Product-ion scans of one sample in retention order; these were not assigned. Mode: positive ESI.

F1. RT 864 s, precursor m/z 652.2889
[115.1008,44]; [117.0975,46]; [184.0737,189]; [238.9408,49];
[401.7982,50]; [439.2040,108]; [495.2675,200]; [533.2562,105];
[559.2703,121]; [591.2615,95]; [619.2928,1000]

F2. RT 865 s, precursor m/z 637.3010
[448.1884,34]; [462.2036,116]; [475.2118,59]; [476.2171,246];
[477.2273,732]; [489.2276,39]; [533.2549,29]; [536.2385,53];
[562.2516,58]; [577.2796,1000]; [608.2581,29]; [620.2930,39];
[622.2728,90]; [637.2964,70]

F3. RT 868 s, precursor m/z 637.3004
[447.1842,33]; [448.1884,145]; [462.2047,73]; [475.2118,73];
[476.2172,251]; [477.2281,674]; [489.2296,47]; [536.2369,99];
[548.2381,97]; [562.2505,58]; [577.2800,1000]; [608.2579,436];
[622.2728,66]; [637.2941,95]

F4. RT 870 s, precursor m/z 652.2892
[85.1155,25]; [105.1400,28]; [306.8697,30]; [439.2047,57];
[495.2648,148]; [518.2350,29]; [519.2382,314]; [550.2686,33];
[559.2721,41]; [579.2561,65]; [591.2659,51]; [604.2725,34];
[619.2052,25]; [619.2910,1000]

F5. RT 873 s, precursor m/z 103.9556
[58.0650,307]; [60.0807,521]; [62.9289,1000]

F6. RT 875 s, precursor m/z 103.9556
[56.0495,64]; [58.0651,264]; [60.0807,413]; [62.9289,1000]

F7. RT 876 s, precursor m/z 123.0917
[53.0386,23]; [55.0541,62]; [56.9647,16]; [65.0384,27];
[67.0414,49]; [67.0540,46]; [79.0540,71]; [80.0490,32];
[80.0574,53]; [81.0696,81]; [82.0649,315]; [95.0492,21];
[108.0761,20]; [123.0915,1000]

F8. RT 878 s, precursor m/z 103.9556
[58.0651,330]; [60.0807,537]; [62.9289,1000]; [69.0099,55]

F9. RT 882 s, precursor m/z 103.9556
[56.0494,84]; [58.0650,296]; [60.0806,599]; [62.9288,1000]

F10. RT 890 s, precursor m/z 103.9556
[56.0496,57]; [58.0649,306]; [60.0805,523]; [62.9288,1000]

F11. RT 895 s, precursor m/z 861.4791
[95.0852,99]; [109.1007,38]; [256.2968,57]; [283.9955,75];
[301.2115,79]; [335.2583,157]; [337.2731,177]; [338.2773,116];
[357.2398,171]; [375.2512,552]; [583.2601,65]; [605.2408,84];
[635.4661,1000]

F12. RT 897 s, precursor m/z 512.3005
[87.0444,44]; [89.0601,1000]; [91.0548,52]; [93.0699,25];
[105.0340,23]; [121.1014,24]; [133.0867,494]; [135.1177,36];
[141.0707,36]; [155.0860,29]; [169.1024,80]; [177.1138,52];
[225.1657,253]

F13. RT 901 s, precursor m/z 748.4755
[95.0866,52]; [111.0456,97]; [135.1186,43]; [137.0617,498];
[161.0983,45]; [203.1824,115]; [231.1783,226]; [249.1891,240];
[277.1847,1000]; [295.1957,51]; [313.2792,165]; [320.2277,99];
[351.2219,63]; [589.4560,112]

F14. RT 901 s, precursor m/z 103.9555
[56.0496,63]; [58.0651,372]; [60.0807,783]; [62.9289,1000]

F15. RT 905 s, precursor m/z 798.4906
[111.0438,82]; [121.1008,37]; [135.1166,45]; [137.0594,414];
[147.1164,37]; [161.0958,35]; [203.1790,90]; [221.1904,39];
[231.1745,233]; [249.1851,235]; [277.1802,1000]; [295.1903,56];
[320.2226,111]; [611.4306,64]

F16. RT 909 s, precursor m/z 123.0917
[53.0385,27]; [55.0542,84]; [65.0384,15]; [67.0415,54];
[67.0541,58]; [79.0541,120]; [80.0494,39]; [80.0575,54];
[81.0697,186]; [82.0650,308]; [95.0855,17]; [108.0681,28];
[108.0764,16]; [123.0916,1000]

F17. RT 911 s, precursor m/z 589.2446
[89.0599,43]; [119.1441,39]; [243.9684,34]; [247.9104,37];
[305.7910,39]; [330.1501,49]; [471.2249,47]; [485.2350,135];
[529.2282,306]; [530.2336,125]; [551.2260,40]; [589.2499,1000]

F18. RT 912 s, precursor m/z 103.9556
[58.0650,371]; [60.0001,47]; [60.0806,905]; [62.9289,1000]

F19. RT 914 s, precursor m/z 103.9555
[58.0650,372]; [60.0806,659]; [62.9288,1000]

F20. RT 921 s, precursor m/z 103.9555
[58.0650,415]; [60.0806,1000]; [62.9289,956]

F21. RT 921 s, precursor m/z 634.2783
[441.1721,85]; [445.2072,54]; [473.2015,706]; [474.2100,137];
[475.2173,110]; [487.2173,67]; [501.2034,120]; [502.2382,55];
[533.2239,715]; [547.2521,73]; [574.2617,145]; [575.2708,1000];
[602.2572,143]; [634.2849,57]

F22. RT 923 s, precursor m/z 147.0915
[64.9270,1000]; [79.0540,28]; [105.9536,135]; [123.9642,64];
[147.0917,100]

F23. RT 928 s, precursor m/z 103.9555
[58.0650,295]; [59.0729,37]; [60.0807,728]; [62.9289,1000]

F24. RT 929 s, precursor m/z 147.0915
[64.9271,1000]; [79.0541,30]; [105.9537,126]; [123.9643,64];
[147.0918,104]

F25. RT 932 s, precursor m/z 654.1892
[493.1120,36]; [494.1518,608]; [494.2357,28]; [506.1194,24];
[520.1288,45]; [521.1356,317]; [522.1412,73]; [537.1689,102];
[566.2473,119]; [594.1675,1000]

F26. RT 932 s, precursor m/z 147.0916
[64.9271,1000]; [79.0541,28]; [105.9537,82]; [123.9643,108];
[147.0918,103]

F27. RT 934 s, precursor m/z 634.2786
[146.1885,61]; [289.2193,63]; [441.1680,84]; [473.2008,688];
[474.2081,166]; [475.2143,120]; [487.2184,66]; [501.2023,97];
[533.2225,662]; [547.2492,66]; [574.2590,96]; [575.2693,1000];
[591.2574,70]; [602.2561,197]

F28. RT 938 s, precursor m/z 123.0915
[53.0389,14]; [54.0422,9]; [55.0545,54]; [65.0389,17];
[67.0419,53]; [67.0545,31]; [79.0546,44]; [80.0498,34];
[80.0579,53]; [81.0703,44]; [82.0655,335]; [108.0687,29];
[108.0768,20]; [123.0923,1000]

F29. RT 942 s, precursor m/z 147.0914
[64.9270,1000]; [79.0540,31]; [105.9536,130]; [123.9642,67];
[147.0917,105]

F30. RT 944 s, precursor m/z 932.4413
[117.0097,255]; [119.0853,1000]; [181.0259,139]; [215.0471,148];
[237.1136,105]; [333.1255,135]; [361.0604,168]; [393.1474,799];
[433.1776,238]; [439.1072,231]; [479.1363,171]; [493.2144,221];
[511.2247,485]; [557.1857,447]

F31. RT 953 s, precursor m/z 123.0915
[53.0385,11]; [55.0542,52]; [65.0385,16]; [67.0415,49];
[67.0541,29]; [79.0540,40]; [80.0492,24]; [80.0574,52];
[81.0697,32]; [82.0650,292]; [95.0489,10]; [108.0680,32];
[108.0764,14]; [123.0915,1000]

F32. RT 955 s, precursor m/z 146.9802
[64.9271,1000]; [79.0540,34]; [105.9536,130]; [123.9643,61]

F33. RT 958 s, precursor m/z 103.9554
[58.0650,293]; [60.0806,1000]; [62.9289,969]

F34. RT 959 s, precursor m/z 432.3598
[75.0949,54]; [89.0599,132]; [150.0686,282]; [151.0764,1000];
[152.0844,135]; [177.0925,60]; [189.0112,70]; [191.1084,298];
[257.0023,65]; [390.8447,65]; [432.3636,75]

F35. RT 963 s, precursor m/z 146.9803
[64.9270,1000]; [79.0540,33]; [105.9536,80]; [123.9643,106]

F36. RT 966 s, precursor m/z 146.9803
[64.9270,1000]; [79.0540,34]; [105.9536,80]; [123.9643,108]

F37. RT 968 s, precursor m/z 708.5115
[89.0609,26]; [383.1486,50]; [439.2113,236]; [495.1514,29];
[495.1884,29]; [495.2744,1000]; [551.3386,356]; [607.4034,83]

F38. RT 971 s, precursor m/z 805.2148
[146.9820,145]; [147.9063,81]; [169.0562,80]; [206.2082,92];
[226.1132,82]; [418.4762,104]; [457.2237,99]; [495.2934,95];
[495.7500,120]; [559.2705,1000]; [587.2642,224]; [619.2914,466];
[637.3032,583]; [689.4477,102]

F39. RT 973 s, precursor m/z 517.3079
[171.0209,217]; [199.0144,92]; [224.0515,46]; [255.0787,96];
[265.0616,67]; [269.3108,44]; [293.0582,543]; [315.0870,89];
[321.1224,56]; [349.1205,1000]; [373.7909,47]; [405.1836,916]

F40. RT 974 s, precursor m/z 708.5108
[383.1479,52]; [439.2113,247]; [495.1498,27]; [495.1883,35];
[495.2745,1000]; [551.3386,390]; [607.4020,62]

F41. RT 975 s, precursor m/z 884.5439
[473.1978,231]; [474.2054,175]; [506.2322,79]; [517.2236,107];
[530.2318,59]; [533.2193,420]; [534.2271,71]; [545.2189,1000];
[546.2260,73]; [547.2349,611]; [574.2225,88]; [591.2263,46];
[605.2406,478]; [606.2481,359]

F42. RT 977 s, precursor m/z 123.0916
[53.0384,16]; [55.0541,51]; [65.0384,18]; [67.0414,49];
[67.0540,22]; [79.0540,36]; [80.0492,28]; [80.0573,48];
[81.0697,33]; [82.0649,304]; [95.0490,9]; [108.0679,20];
[108.0763,18]; [123.0915,1000]

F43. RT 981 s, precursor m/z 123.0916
[53.0385,13]; [55.0541,49]; [65.0384,19]; [67.0415,55];
[67.0541,17]; [79.0540,38]; [80.0493,21]; [80.0574,42];
[81.0697,26]; [82.0649,309]; [96.0806,7]; [108.0680,22];
[108.0761,18]; [123.0915,1000]

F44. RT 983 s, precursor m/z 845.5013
[184.0733,376]; [185.0416,155]; [301.0904,198]; [315.1053,166];
[371.1693,241]; [373.1112,132]; [385.1855,135]; [423.1995,212];
[463.2299,168]; [519.2934,1000]; [591.3146,478]; [633.3622,141];
[647.3749,224]; [701.4248,233]

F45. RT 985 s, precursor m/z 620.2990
[459.2191,1000]; [460.2271,114]; [461.2341,77]; [473.2346,41];
[487.2184,84]; [488.2556,39]; [519.2413,621]; [533.2601,52];
[545.2559,68]; [560.2784,130]; [561.2870,964]; [588.2740,187];
[605.2773,108]; [620.3004,260]

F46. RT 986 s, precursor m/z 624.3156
[126.1510,49]; [172.1341,65]; [462.2357,59]; [463.2388,71];
[480.3809,54]; [562.2898,126]; [563.2925,130]; [564.2964,1000];
[596.2901,103]; [624.3178,964]

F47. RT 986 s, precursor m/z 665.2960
[473.2346,133]; [477.2285,124]; [531.2457,77]; [549.2821,75];
[559.2711,749]; [561.2871,85]; [577.2821,1000]; [591.2841,126];
[605.2766,269]; [609.2917,72]; [619.2929,155]; [620.3012,89];
[637.3026,557]; [665.2988,108]

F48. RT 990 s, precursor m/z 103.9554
[58.0650,266]; [60.0806,1000]; [62.9288,690]; [77.0182,61]

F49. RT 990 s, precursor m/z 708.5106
[89.0608,47]; [133.0883,30]; [383.1472,56]; [439.2110,261];
[495.1481,26]; [495.1893,29]; [495.2740,1000]; [551.3379,399];
[607.4018,73]

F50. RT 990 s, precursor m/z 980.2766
[149.0448,934]; [167.0557,309]; [221.0848,745]; [225.0432,646];
[239.0952,620]; [281.0522,567]; [285.0104,459]; [299.0624,1000];
[300.0631,442]; [341.0188,369]; [344.9767,357]; [355.0706,330];
[359.0287,870]; [360.0294,560]

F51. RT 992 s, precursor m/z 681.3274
[448.2605,68]; [493.2593,346]; [495.2658,130]; [496.2683,405];
[521.2909,176]; [547.2687,56]; [552.3312,149]; [565.2805,291];
[575.2653,171]; [579.2961,176]; [593.3100,151]; [594.3192,1000];
[621.3059,102]; [635.2855,61]

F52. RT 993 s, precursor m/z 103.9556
[58.0650,285]; [59.0728,79]; [60.0806,1000]; [62.9289,624]

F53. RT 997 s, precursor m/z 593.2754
[282.2789,102]; [309.3264,173]; [310.3103,1000]; [327.3373,67];
[338.3411,98]; [464.2145,43]; [475.2166,53]; [477.2296,38];
[491.2416,34]; [492.2151,128]; [533.2557,45]; [537.2827,63];
[565.2817,162]; [593.2751,136]

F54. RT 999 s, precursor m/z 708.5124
[89.0607,37]; [383.1468,45]; [439.2108,256]; [495.1479,25];
[495.1890,29]; [495.2737,1000]; [551.3377,413]; [607.4011,63]

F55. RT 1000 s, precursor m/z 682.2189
[492.0990,29]; [493.1114,31]; [494.0688,23]; [494.1523,762];
[497.2728,29]; [520.1340,52]; [521.1357,391]; [522.1469,125];
[534.1484,49]; [548.1632,28]; [563.1455,25]; [594.1990,64];
[622.1991,1000]

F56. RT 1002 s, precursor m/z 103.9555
[58.0649,223]; [60.0806,1000]; [62.9288,446]; [83.0272,42]

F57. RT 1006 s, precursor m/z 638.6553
[282.2821,38]; [283.2849,35]; [309.3293,255]; [310.3143,940];
[311.3168,1000]; [327.3396,214]; [328.3431,198]; [338.3466,29];
[339.3490,42]

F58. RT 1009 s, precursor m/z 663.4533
[327.0795,30]; [383.1418,133]; [439.2043,507]; [495.2668,1000];
[551.3280,126]

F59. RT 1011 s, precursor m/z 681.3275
[479.2422,21]; [495.2621,36]; [496.2681,119]; [503.2428,353];
[549.2845,368]; [552.3291,49]; [575.2638,110]; [576.2738,22];
[593.2748,1000]; [607.2884,70]; [635.2852,88]

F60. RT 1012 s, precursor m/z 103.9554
[58.0654,219]; [60.0810,1000]; [62.9293,394]

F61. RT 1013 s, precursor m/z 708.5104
[89.0609,36]; [383.1475,47]; [439.2117,238]; [495.1496,26];
[495.1890,36]; [495.2748,1000]; [551.3389,390]; [607.4030,65]

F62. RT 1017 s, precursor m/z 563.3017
[91.9266,51]; [101.0708,403]; [113.8957,58]; [123.1173,58];
[134.9297,52]; [282.2797,288]; [308.2963,296]; [435.2523,116];
[502.1916,59]; [517.2619,62]; [535.3020,170]; [563.3034,1000]

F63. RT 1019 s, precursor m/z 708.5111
[383.1474,52]; [439.2112,248]; [495.1479,27]; [495.1888,32];
[495.2742,1000]; [551.3383,375]; [607.4017,68]

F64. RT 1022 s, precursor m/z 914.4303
[119.0862,1000]; [223.0537,96]; [226.9888,203]; [263.0853,125];
[341.1329,159]; [381.1645,56]; [395.2414,87]; [479.1423,54];
[515.1419,46]; [539.1789,99]; [555.1743,86]; [633.2219,55];
[673.2535,90]; [869.3789,101]

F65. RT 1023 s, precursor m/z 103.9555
[58.0654,255]; [60.0810,1000]; [62.9292,317]

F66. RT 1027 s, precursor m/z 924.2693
[149.0444,396]; [223.0636,256]; [225.0429,268]; [268.9783,310];
[281.0513,326]; [285.0099,1000]; [286.0104,475]; [299.0619,662];
[300.0624,266]; [341.0173,328]; [355.0695,864]; [356.0701,588];
[359.0282,835]; [360.0281,474]

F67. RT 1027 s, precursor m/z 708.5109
[383.1473,44]; [439.2109,243]; [495.1485,23]; [495.1884,34];
[495.2739,1000]; [551.3378,390]; [607.4014,79]

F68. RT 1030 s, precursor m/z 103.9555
[58.0650,201]; [60.0806,1000]; [62.9289,385]

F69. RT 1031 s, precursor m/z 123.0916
[53.0385,17]; [54.0420,9]; [55.0542,39]; [65.0385,22];
[67.0415,45]; [67.0540,26]; [79.0540,42]; [80.0492,24];
[80.0574,71]; [81.0697,24]; [82.0649,326]; [108.0680,18];
[108.0763,26]; [123.0915,1000]

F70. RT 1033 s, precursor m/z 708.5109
[383.1474,50]; [439.2111,256]; [495.1479,24]; [495.1888,32];
[495.2739,1000]; [551.3378,403]; [607.4011,74]

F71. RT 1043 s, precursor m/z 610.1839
[91.0573,41]; [149.0452,45]; [221.0847,59]; [239.0955,70];
[268.9784,50]; [281.2957,240]; [282.2795,985]; [285.0103,143];
[299.0619,75]; [299.3061,272]; [309.3266,251]; [310.3106,1000];
[327.3369,241]; [355.0696,133]

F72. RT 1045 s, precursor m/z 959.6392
[109.1011,53]; [135.1168,34]; [261.2220,41]; [335.2590,81];
[336.2622,78]; [337.2710,114]; [338.2774,66]; [339.2815,40];
[347.0961,49]; [405.1382,51]; [519.2936,230]; [679.3282,77];
[681.3463,1000]; [797.5168,160]

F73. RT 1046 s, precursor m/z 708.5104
[236.1546,30]; [383.1497,47]; [439.2139,264]; [472.3751,31];
[495.1517,29]; [495.1895,54]; [495.2777,1000]; [551.3414,396];
[607.4061,64]

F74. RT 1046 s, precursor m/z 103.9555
[58.0650,184]; [60.0807,1000]; [62.9290,240]; [99.0146,48]

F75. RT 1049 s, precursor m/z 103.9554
[58.0650,186]; [60.0806,1000]; [62.9288,286]; [68.9257,43]

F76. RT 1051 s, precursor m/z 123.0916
[53.0385,19]; [55.0541,41]; [65.0384,19]; [67.0415,50];
[67.0540,27]; [79.0540,41]; [80.0493,16]; [80.0574,75];
[81.0697,29]; [82.0650,308]; [106.0650,12]; [108.0683,21];
[108.0763,28]; [123.0915,1000]

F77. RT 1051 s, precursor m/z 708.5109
[144.1042,117]; [162.1154,41]; [236.1243,32]; [236.1533,694];
[383.1477,47]; [439.2113,255]; [452.3449,148]; [456.3767,270];
[470.3556,281]; [474.3869,792]; [495.1891,34]; [495.2743,1000];
[551.3382,393]; [607.4017,71]

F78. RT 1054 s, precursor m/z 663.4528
[327.0793,25]; [383.1398,142]; [439.2032,524]; [495.2655,1000];
[551.3275,122]; [663.4583,28]

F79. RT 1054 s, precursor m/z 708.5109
[89.0609,27]; [144.1041,85]; [236.1533,521]; [383.1476,45];
[439.2111,255]; [452.3448,125]; [456.3766,195]; [470.3554,232];
[474.3868,567]; [495.1501,24]; [495.1898,28]; [495.2740,1000];
[551.3379,407]; [607.4012,79]

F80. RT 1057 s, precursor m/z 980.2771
[149.0458,730]; [167.0567,250]; [221.0865,563]; [225.0451,473];
[239.0973,459]; [268.9794,142]; [281.0548,488]; [285.0125,400];
[299.0647,1000]; [341.0215,301]; [344.9792,348]; [355.0732,310];
[359.0310,989]; [415.0379,167]

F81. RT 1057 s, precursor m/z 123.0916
[53.0385,19]; [54.0419,14]; [55.0541,46]; [65.0383,24];
[67.0415,53]; [67.0540,28]; [79.0540,49]; [80.0492,23];
[80.0574,74]; [81.0697,27]; [82.0649,328]; [108.0683,14];
[108.0763,33]; [123.0915,1000]

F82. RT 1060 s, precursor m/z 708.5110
[144.1044,31]; [236.1534,192]; [383.1478,53]; [439.2114,247];
[452.3467,39]; [456.3771,76]; [470.3553,88]; [474.3872,211];
[495.1497,26]; [495.1884,35]; [495.2746,1000]; [551.3387,361];
[607.4010,70]

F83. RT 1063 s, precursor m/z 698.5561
[81.0705,69]; [95.0866,84]; [109.1023,55]; [111.0453,102];
[137.0618,609]; [203.1821,118]; [231.1782,267]; [249.1888,320];
[277.1851,1000]; [295.1957,143]; [313.2791,395]; [351.2207,81];
[376.2557,56]; [447.3601,61]

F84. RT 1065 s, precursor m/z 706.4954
[283.2684,65]; [310.3151,22]; [345.3423,21]; [383.1458,42];
[437.1948,20]; [439.2108,271]; [493.2571,33]; [495.2740,1000];
[549.3206,54]; [551.3381,374]; [557.2420,25]; [607.3963,40];
[668.3956,21]

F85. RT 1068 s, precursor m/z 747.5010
[85.0296,69]; [89.0605,61]; [95.0866,137]; [97.0294,78];
[109.1023,69]; [121.1025,60]; [135.1178,94]; [148.9990,70];
[151.0767,59]; [185.0437,75]; [243.0872,66]; [493.2859,1000];
[495.3011,543]; [604.5468,86]

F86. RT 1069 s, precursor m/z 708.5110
[236.1495,21]; [383.1414,47]; [439.2037,245]; [474.3787,27];
[495.2658,1000]; [551.3280,378]; [607.3906,66]

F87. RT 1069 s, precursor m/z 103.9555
[58.0650,211]; [60.0807,1000]; [62.9290,293]; [95.0599,41]

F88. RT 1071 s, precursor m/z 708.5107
[383.1503,47]; [439.2140,255]; [495.1522,29]; [495.1893,54];
[495.2776,1000]; [496.2805,21]; [497.2845,23]; [551.3413,414];
[607.4058,82]

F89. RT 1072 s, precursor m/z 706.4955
[383.1474,48]; [439.2110,273]; [495.1484,25]; [495.1885,35];
[495.2739,1000]; [551.3378,363]; [607.4014,55]

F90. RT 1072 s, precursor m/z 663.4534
[327.0780,32]; [383.1404,142]; [439.2031,499]; [495.2654,1000];
[551.3278,130]

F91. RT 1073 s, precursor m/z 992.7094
[383.1360,34]; [439.2028,250]; [495.2651,1000]; [495.3488,38];
[551.3276,381]; [607.3909,77]; [771.6940,25]

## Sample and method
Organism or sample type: Piper
Mass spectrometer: Orbitrap ID-X
Preparation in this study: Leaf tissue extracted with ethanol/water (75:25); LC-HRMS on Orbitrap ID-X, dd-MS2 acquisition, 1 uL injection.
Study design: Twenty-seven Piper species were profiled by untargeted LC-HRMS to survey their chemistry, especially alkaloids. Leaf extracts were analysed in data-dependent acquisition mode. Each run is a different species.
Material: leaf
Method: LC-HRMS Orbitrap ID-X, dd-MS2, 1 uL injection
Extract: ethanol/water 75:25
Dataset: Piper Plants LC-HRMS Screening
